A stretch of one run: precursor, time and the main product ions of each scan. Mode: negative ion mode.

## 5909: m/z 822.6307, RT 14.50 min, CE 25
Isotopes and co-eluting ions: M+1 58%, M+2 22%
{100.0112: 9 / 100.9316: 24 / 115.9195: 100 / 158.9748: 66 / 183.8886: 10 / 322.7549: 8 / 580.8975: 29 / 817.1022: 9}

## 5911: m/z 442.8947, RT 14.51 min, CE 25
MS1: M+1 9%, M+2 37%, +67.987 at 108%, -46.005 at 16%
{102.9556: 100 / 112.9839: 27 / 117.8737: 8 / 127.0949: 8 / 238.9314: 27}

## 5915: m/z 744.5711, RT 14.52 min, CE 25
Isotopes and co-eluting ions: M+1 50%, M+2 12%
{78.9173: 8 / 80.9154: 100 / 281.2480: 7 / 595.3026: 7}

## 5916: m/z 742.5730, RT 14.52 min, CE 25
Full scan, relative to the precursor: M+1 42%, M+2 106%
{78.9175: 100 / 195.0676: 5 / 281.2498: 5 / 353.9370: 5 / 421.9731: 5 / 696.7460: 5}

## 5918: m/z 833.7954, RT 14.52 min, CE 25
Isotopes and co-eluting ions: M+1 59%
{101.9659: 54 / 154.0515: 56 / 255.2290: 69 / 367.9883: 54 / 522.3132: 63 / 746.7590: 100}

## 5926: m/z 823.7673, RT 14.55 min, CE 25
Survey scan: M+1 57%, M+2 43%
{99.9001: 23 / 100.9319: 30 / 110.0751: 25 / 115.9192: 100 / 116.9192: 30 / 158.9746: 95 / 159.9744: 28 / 170.9533: 22 / 204.1514: 24 / 223.7686: 20 / 346.7410: 24 / 439.6658: 31 / 459.9256: 24 / 748.6395: 31}

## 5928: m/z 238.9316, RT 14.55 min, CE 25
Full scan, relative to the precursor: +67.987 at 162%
{102.9555: 100 / 112.9843: 9 / 195.1387: 8}

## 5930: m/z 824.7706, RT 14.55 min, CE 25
{91.9785: 76 / 115.9194: 73 / 122.1281: 75 / 158.9746: 100 / 166.1350: 84 / 405.1783: 99 / 635.5483: 87}

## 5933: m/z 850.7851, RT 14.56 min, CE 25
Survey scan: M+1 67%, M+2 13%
{102.9550: 100 / 162.8159: 84 / 179.0504: 90 / 238.9305: 87 / 446.0224: 84 / 485.1058: 86}

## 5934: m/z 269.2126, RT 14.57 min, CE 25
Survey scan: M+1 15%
{100.0499: 6 / 269.2120: 100}

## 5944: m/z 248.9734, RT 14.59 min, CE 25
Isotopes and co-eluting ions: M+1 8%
{112.9844: 2 / 248.9732: 100}

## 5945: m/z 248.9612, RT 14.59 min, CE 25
{112.9844: 100}

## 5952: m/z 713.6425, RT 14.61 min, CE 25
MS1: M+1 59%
{145.8798: 88 / 154.9147: 86 / 407.6802: 91 / 504.2068: 100 / 585.7673: 90}

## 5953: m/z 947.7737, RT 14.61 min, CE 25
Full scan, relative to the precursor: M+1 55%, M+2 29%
{100.9317: 54 / 115.9192: 100 / 158.9744: 69 / 255.8811: 15 / 273.9224: 19 / 580.6658: 46 / 580.7564: 33 / 633.5014: 16 / 689.9611: 17 / 720.2129: 17 / 771.8641: 18}

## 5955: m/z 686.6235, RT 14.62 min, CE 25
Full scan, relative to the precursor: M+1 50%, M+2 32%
{86.6522: 39 / 97.4795: 100 / 209.6596: 38 / 239.4973: 44 / 317.3366: 41 / 580.3252: 50}

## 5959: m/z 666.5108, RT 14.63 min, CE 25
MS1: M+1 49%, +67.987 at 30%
{78.9570: 24 / 93.0320: 11 / 116.1318: 12 / 152.9950: 36 / 201.0285: 13 / 203.1044: 12 / 241.2169: 100 / 253.1241: 11 / 288.2913: 27 / 377.2108: 46 / 395.2202: 20 / 424.2823: 12 / 497.4010: 12 / 510.1743: 12 / 666.5174: 25}

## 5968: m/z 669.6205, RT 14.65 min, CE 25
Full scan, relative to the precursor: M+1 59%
{267.2686: 46 / 373.3102: 47 / 401.3432: 79 / 478.8418: 9 / 669.6187: 100}

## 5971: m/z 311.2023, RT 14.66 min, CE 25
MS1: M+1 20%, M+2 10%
{146.9610: 5 / 149.0960: 15 / 174.9552: 60 / 237.9378: 4 / 258.2528: 4 / 288.8809: 4 / 311.1993: 100}

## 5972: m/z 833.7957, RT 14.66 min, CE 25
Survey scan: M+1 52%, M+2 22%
{97.1185: 44 / 110.0231: 45 / 144.9606: 47 / 211.0921: 43 / 231.0835: 49 / 374.1917: 48 / 462.4740: 46 / 526.4454: 47 / 746.7599: 100}

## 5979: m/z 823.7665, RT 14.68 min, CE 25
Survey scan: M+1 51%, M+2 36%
{78.0614: 84 / 83.1176: 86 / 619.8543: 100 / 626.2904: 81}

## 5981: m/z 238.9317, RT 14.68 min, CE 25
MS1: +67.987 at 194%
{102.9555: 100 / 112.9844: 8 / 154.0623: 5 / 155.0247: 5 / 195.1389: 14 / 230.1552: 6}

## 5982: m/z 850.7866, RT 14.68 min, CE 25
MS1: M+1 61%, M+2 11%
{139.0411: 58 / 194.8487: 58 / 306.9177: 100 / 481.2112: 68 / 542.8832: 69}

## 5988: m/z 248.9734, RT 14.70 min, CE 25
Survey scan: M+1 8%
{112.9843: 2 / 248.9731: 100}

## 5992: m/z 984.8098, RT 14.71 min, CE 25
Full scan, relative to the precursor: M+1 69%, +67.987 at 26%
{113.0233: 16 / 131.9463: 8 / 175.9816: 9 / 196.0244: 9 / 198.9230: 10 / 255.2330: 100 / 422.9577: 10 / 507.1384: 10 / 538.5196: 24 / 580.2628: 10 / 682.5648: 29 / 966.5900: 12}

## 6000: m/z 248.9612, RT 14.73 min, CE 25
{112.9843: 100}

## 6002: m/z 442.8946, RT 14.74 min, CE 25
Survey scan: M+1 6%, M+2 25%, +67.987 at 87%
{102.9554: 100 / 110.8942: 9 / 112.9841: 24 / 238.9314: 29}

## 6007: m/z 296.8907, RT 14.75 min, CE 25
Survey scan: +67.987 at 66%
{92.9265: 100 / 102.9550: 38 / 177.9539: 12 / 193.0123: 11 / 248.2927: 13 / 281.3260: 11}

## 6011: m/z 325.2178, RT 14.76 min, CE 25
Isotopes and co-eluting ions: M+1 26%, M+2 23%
{89.0382: 5 / 325.2172: 100}

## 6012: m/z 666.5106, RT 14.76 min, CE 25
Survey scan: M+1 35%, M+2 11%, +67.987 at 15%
{78.9570: 22 / 84.0412: 16 / 131.0091: 15 / 142.1338: 15 / 152.9950: 67 / 241.2168: 100 / 288.2928: 28 / 348.4187: 21 / 377.2107: 39 / 395.2202: 24 / 515.1050: 18 / 516.9849: 17 / 587.4633: 17 / 666.5076: 32}

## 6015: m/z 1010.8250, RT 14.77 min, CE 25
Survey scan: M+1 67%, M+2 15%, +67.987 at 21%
{88.0560: 11 / 112.9846: 15 / 221.1260: 10 / 281.2493: 100 / 295.2647: 17 / 295.8542: 13 / 323.2556: 12 / 538.5226: 27 / 651.2914: 12 / 682.5635: 15}

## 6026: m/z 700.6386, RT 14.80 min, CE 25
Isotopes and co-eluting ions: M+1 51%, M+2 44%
{135.8257: 63 / 281.2484: 100 / 282.2538: 60 / 598.3633: 64}

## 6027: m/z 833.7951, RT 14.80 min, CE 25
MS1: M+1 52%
{78.9167: 100 / 95.1275: 35 / 469.4264: 44 / 472.0268: 51 / 734.7576: 52}

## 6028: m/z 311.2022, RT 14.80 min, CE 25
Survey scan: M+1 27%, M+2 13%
{90.8805: 4 / 146.9607: 7 / 149.0965: 21 / 174.9556: 52 / 249.2238: 4 / 311.1995: 100}

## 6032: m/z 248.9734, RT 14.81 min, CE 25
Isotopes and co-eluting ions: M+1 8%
{112.9843: 2 / 248.9731: 100}

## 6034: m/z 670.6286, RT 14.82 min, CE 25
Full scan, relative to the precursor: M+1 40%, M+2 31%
{79.6398: 17 / 79.6449: 23 / 89.5744: 18 / 97.4771: 100 / 121.1230: 18 / 161.2801: 22 / 208.3987: 18 / 214.4238: 23 / 227.5745: 23 / 227.6014: 20 / 227.6289: 19 / 337.3781: 20 / 574.4104: 22}

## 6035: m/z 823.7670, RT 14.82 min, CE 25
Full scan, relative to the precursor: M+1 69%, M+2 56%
{97.7492: 75 / 98.0874: 75 / 185.4688: 67 / 256.9389: 85 / 766.4359: 100}

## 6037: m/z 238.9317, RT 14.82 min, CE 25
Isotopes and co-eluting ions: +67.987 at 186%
{82.9113: 5 / 102.9554: 100 / 112.9843: 6 / 169.8331: 5 / 181.0550: 5 / 195.1389: 9}

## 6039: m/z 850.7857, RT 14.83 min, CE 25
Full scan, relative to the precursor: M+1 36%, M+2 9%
{90.8591: 93 / 208.8418: 98 / 378.9263: 99 / 684.5811: 100}

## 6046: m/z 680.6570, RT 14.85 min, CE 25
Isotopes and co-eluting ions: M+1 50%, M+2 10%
{105.9968: 82 / 141.9183: 90 / 269.2096: 83 / 326.1359: 89 / 596.9517: 90 / 633.5458: 100}

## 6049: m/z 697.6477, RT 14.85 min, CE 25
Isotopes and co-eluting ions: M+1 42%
{93.2437: 31 / 97.4747: 68 / 97.4815: 100 / 211.4409: 46 / 217.9579: 35 / 434.6288: 40}

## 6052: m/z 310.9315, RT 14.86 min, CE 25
{125.1370: 6 / 146.9603: 5 / 149.0963: 17 / 169.0290: 6 / 174.9553: 100 / 232.1341: 6 / 263.9630: 6}

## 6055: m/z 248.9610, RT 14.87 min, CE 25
{112.9843: 100}

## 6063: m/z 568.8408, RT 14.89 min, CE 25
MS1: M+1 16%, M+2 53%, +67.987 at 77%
{83.0221: 49 / 92.9258: 83 / 102.9551: 62 / 220.1460: 48 / 228.9025: 100 / 476.4290: 37}

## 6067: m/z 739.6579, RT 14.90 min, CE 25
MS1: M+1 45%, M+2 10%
{125.1431: 83 / 202.2294: 88 / 218.1436: 89 / 250.3164: 82 / 655.6052: 100 / 701.4483: 89}

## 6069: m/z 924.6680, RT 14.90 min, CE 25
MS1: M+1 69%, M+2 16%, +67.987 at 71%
{277.9083: 7 / 281.2486: 100 / 395.3897: 26 / 640.8270: 7 / 856.6783: 29 / 868.3334: 7}

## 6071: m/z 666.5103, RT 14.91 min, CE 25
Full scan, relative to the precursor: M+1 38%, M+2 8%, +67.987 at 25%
{125.8381: 18 / 152.9944: 54 / 241.2169: 100 / 288.2926: 54 / 377.2094: 78 / 395.2235: 41 / 401.8787: 21}

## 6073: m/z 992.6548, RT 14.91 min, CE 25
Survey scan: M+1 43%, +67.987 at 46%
{91.0082: 21 / 281.2481: 100 / 356.7771: 31 / 395.3905: 51 / 856.6760: 50 / 864.2244: 26 / 920.4908: 27}

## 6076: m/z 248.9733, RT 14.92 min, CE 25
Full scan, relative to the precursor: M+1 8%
{112.9843: 2 / 248.9731: 100}

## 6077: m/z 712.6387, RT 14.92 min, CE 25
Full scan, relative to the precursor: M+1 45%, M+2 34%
{124.1208: 74 / 150.0230: 100 / 233.2249: 73 / 264.7965: 80 / 494.5338: 84 / 638.1379: 91}

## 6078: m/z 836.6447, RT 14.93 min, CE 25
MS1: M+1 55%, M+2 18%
{100.9322: 41 / 115.9194: 100 / 158.9746: 90 / 159.8922: 5 / 296.9970: 5 / 396.8151: 4 / 435.4111: 6 / 723.2138: 6}

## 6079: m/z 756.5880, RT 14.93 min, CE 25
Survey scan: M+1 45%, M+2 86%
{78.9174: 100 / 125.1062: 3 / 184.2031: 3 / 306.9487: 3 / 744.4371: 4}

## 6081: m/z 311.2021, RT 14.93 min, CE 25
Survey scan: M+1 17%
{146.9596: 9 / 149.0965: 14 / 174.9554: 56 / 240.3035: 4 / 311.1990: 100}

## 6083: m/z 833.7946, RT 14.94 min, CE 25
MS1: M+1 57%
{88.8830: 48 / 91.0335: 56 / 226.0987: 57 / 251.1729: 63 / 261.9975: 60 / 420.6666: 56 / 661.1445: 66 / 734.7657: 100 / 746.7643: 77}

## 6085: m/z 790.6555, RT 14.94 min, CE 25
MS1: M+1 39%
{112.9839: 100 / 251.9732: 23 / 552.2035: 25 / 580.9952: 66 / 663.8615: 27}

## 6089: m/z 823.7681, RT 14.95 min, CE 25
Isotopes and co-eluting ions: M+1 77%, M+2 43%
{82.9523: 83 / 176.9633: 87 / 637.9431: 100 / 668.0195: 92}

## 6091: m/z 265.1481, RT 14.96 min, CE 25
{96.9584: 9 / 132.1291: 6 / 219.8453: 16 / 265.1480: 100}

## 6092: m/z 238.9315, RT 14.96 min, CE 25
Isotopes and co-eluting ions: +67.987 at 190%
{102.9555: 100 / 112.9840: 13 / 195.1382: 10 / 217.2451: 4}

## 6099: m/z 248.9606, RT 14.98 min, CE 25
{112.9843: 100}

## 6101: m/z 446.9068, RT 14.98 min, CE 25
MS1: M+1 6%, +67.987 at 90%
{94.0248: 13 / 97.4786: 19 / 118.5259: 12 / 121.3913: 11 / 174.9553: 100 / 219.3151: 13 / 242.9427: 44}

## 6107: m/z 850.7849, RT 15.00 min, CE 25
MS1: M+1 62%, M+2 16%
{94.9746: 32 / 148.0807: 39 / 171.2077: 36 / 179.0748: 32 / 324.0882: 33 / 580.9954: 100}

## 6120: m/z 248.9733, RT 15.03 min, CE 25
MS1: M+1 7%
{112.9843: 2 / 248.9731: 100}

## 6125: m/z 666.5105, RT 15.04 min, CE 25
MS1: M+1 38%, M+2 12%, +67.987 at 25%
{78.9570: 23 / 101.0984: 12 / 152.9948: 53 / 197.8918: 12 / 241.2169: 100 / 288.2928: 29 / 377.2096: 42 / 666.5146: 17}

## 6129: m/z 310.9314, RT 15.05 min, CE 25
{146.9605: 14 / 149.0959: 25 / 174.9554: 100}

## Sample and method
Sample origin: Homo sapiens
Instrument: Thermo Q Exactive Orbitrap
Study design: Targeted lipidomics of RCC4 clear cell renal carcinoma cells comparing STBD1 knockdown with control shRNA cells. The study asks how STBD1 affects lipid composition and lipid droplet metabolism. Runs were acquired in positive and negative ion mode, with pooled QC runs.
Extract: methanol-chloroform lipid extraction
Medium: DMEM with 10% fetal bovine serum
Material: renal cancer cells
Genotype: STBD1 knockdown (shSTBD1)
Method: negative ion mode
Strain: RCC4
Data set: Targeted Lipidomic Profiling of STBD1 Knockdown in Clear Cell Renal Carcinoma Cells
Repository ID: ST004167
